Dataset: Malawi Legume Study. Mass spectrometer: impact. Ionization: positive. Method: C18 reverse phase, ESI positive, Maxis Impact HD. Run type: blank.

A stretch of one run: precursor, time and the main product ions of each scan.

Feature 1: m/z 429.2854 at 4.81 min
major: 429.280. moderate: 115.041, 118.002, 156.968, 208.023, 300.692, 353.983, 357.048, 360.056, 407.066.

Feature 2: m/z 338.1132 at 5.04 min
major: 77.005, 167.073, 274.988, 284.254, 294.915, 297.137, 303.096, 308.166, 317.113, 334.028.

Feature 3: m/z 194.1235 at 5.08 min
major: 135.046, 162.008, 170.015. moderate: 125.092, 128.977, 136.048, 140.048, 159.014, 167.068, 169.993.

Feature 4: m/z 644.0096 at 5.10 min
major: 644.010. moderate: 337.000, 414.407, 489.876, 508.468, 540.770, 549.055, 580.422, 621.132, 622.037.

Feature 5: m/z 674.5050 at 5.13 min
major: 117.093, 231.945, 268.262, 351.166, 451.433, 492.866, 541.875, 655.536, 665.025, 674.512.

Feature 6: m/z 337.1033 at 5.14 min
major: 337.106. moderate: 131.915, 261.946, 278.938, 331.212. minor: 136.922, 161.004, 323.998, 331.181, 335.183.

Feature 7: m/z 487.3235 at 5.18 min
major: 487.326. moderate: 117.998, 219.013, 299.265, 305.086, 327.194, 383.995, 445.005, 448.501, 485.247.

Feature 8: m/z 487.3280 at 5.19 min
major: 487.325. moderate: 136.922, 190.037, 313.272, 373.355, 404.340, 405.887, 445.041, 457.852, 464.057.

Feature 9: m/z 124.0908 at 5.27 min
major: 84.057, 84.962, 90.946, 106.068, 108.963, 113.037.

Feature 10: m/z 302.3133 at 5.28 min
major: 125.098, 150.085, 154.946, 191.945, 196.052, 230.929, 231.131, 265.260, 289.680, 292.138.

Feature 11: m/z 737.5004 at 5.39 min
major: 737.499. minor: 100.954, 216.038, 258.034, 481.045, 582.110, 619.211, 621.646, 628.065, 670.947.

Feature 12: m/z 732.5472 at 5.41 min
major: 184.076, 389.185, 402.967, 732.542. moderate: 109.030, 129.104, 184.038, 650.991, 671.194, 708.967.

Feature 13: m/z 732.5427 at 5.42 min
major: 117.092, 147.005, 175.128, 184.076, 293.904, 303.140, 311.843, 386.007, 589.004, 732.547.

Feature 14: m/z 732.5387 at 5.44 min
major: 97.065, 104.047, 118.962, 162.012, 441.456, 519.025, 659.642, 675.557, 715.004, 732.534.

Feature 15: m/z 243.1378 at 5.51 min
major: 243.134. moderate: 124.084, 125.986, 130.082, 184.117, 191.949, 192.014, 204.046, 223.038, 227.977.

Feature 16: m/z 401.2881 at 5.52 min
major: 401.290. moderate: 110.062, 162.071, 185.032, 187.009, 201.999, 292.089, 338.888, 369.029, 399.306.

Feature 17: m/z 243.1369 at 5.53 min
major: 243.135. moderate: 85.099, 119.021, 135.118, 173.015, 183.984, 203.156, 204.027, 238.973. minor: 175.097.

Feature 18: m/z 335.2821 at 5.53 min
major: 80.946, 99.119, 106.036, 195.122, 229.232, 265.933, 288.284, 288.934, 291.252, 313.000.

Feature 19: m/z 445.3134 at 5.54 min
major: 445.313. moderate: 140.064, 201.009, 273.012, 308.948, 391.788, 392.074, 402.022, 437.206, 443.340.

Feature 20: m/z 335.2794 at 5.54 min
major: 89.062, 132.834, 147.111, 202.967, 214.928, 246.963, 262.099, 269.096, 297.947, 327.017.

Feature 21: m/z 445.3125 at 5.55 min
major: 445.314. moderate: 252.978, 324.934, 359.053, 375.960, 384.470, 419.179, 426.849, 442.190, 443.063.

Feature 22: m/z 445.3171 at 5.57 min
major: 445.310. moderate: 136.924, 151.048, 227.925, 358.973, 373.347, 405.086, 420.202, 432.991, 443.347.

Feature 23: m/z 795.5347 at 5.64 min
major: 183.143, 241.011, 439.224, 494.840, 524.973, 556.995, 628.849, 692.071, 698.327, 711.061.

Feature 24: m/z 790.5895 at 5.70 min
major: 101.096, 184.075, 384.064, 410.989, 441.205, 468.892, 507.081, 697.042, 752.985, 753.684.

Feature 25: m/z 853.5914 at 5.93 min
major: 853.588. minor: 404.090, 621.803, 623.156, 722.059, 735.459, 744.547, 790.555, 797.105, 851.521.

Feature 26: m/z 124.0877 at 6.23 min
major: 124.087. moderate: 83.061.

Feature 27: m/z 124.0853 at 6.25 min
major: 124.087. moderate: 83.058, 84.043, 94.025, 113.955.

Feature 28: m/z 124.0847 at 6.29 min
major: 124.088. moderate: 124.034. minor: 123.087.

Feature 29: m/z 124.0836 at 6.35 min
major: 79.053, 83.057, 84.043, 84.960.

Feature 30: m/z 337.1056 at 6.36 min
major: 337.108. moderate: 291.229, 316.920, 331.216, 335.200, 335.269. minor: 91.054, 99.990, 191.868, 209.187.
